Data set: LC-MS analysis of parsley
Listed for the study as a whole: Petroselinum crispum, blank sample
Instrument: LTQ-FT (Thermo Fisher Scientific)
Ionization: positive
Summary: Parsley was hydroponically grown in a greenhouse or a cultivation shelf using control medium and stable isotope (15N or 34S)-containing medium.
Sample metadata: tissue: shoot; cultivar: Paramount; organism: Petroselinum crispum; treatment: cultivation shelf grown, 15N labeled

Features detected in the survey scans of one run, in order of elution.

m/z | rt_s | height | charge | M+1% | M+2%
842.2397 | 2685 | 9.9e4 | 1 | 29 | 6
451.0656 | 2685 | 8.2e4 | 1 | 12 | -
415.1615 | 2685 | 6.2e4 | - | - | -
505.3394 | 2685 | 2.3e4 | 1 | 21 | -
435.0918 | 2685 | 2.0e4 | - | - | -
879.1345 | 2685 | 1.6e4 | 1 | 36 | -
473.2041 | 2685 | 1.5e4 | - | - | -
849.1731 | 2685 | 1.5e4 | 1 | 39 | -
249.0612 | 2687 | 9.6e4 | 1 | 6 | -
290.0880 | 2687 | 6.9e4 | - | - | -
538.1428 | 2687 | 6.5e4 | 1 | 12 | -
937.1746 | 2687 | 5.4e4 | 1 | 33 | -
461.0945 | 2687 | 4.2e4 | 1 | 13 | -
395.0989 | 2687 | 3.0e4 | 1 | 14 | -
231.0506 | 2687 | 2.6e4 | - | - | -
377.0883 | 2687 | 2.4e4 | - | - | -
515.1267 | 2687 | 2.1e4 | - | - | -
724.2338 | 2687 | 1.5e4 | 1 | 37 | -
936.1683 | 2689 | 4.9e4 | - | - | -
739.2703 | 2689 | 4.4e4 | 1 | 23 | -
907.2154 | 2689 | 3.7e4 | 1 | 40 | 15
537.1477 | 2691 | 1.3e5 | - | - | -
573.1688 | 2691 | 1.0e5 | 1 | 15 | -
519.1367 | 2691 | 8.0e4 | 1 | 15 | -
921.2144 | 2691 | 2.1e4 | - | - | -
307.0930 | 2691 | 1.8e4 | - | - | -
797.2558 | 2691 | 1.8e4 | 1 | 38 | -
967.2622 | 2691 | 1.5e4 | 1 | 43 | -
471.1397 | 2694 | 7.5e4 | 1 | 20 | -
803.2141 | 2694 | 3.4e4 | 1 | 22 | -
501.1263 | 2694 | 1.8e4 | 1 | 31 | -
348.1238 | 2694 | 1.5e4 | - | - | -
596.1860 | 2694 | 1.5e4 | - | - | -
325.1140 | 2696 | 1.3e5 | 1 | 8 | -
994.2103 | 2696 | 7.5e4 | - | - | -
861.2562 | 2696 | 5.5e4 | 1 | 25 | -
919.2989 | 2696 | 3.5e4 | 1 | 23 | -
502.1947 | 2696 | 2.9e4 | 1 | 22 | -
1025.3087 | 2696 | 1.8e4 | - | - | -
667.2578 | 2696 | 1.5e4 | 1 | 38 | -
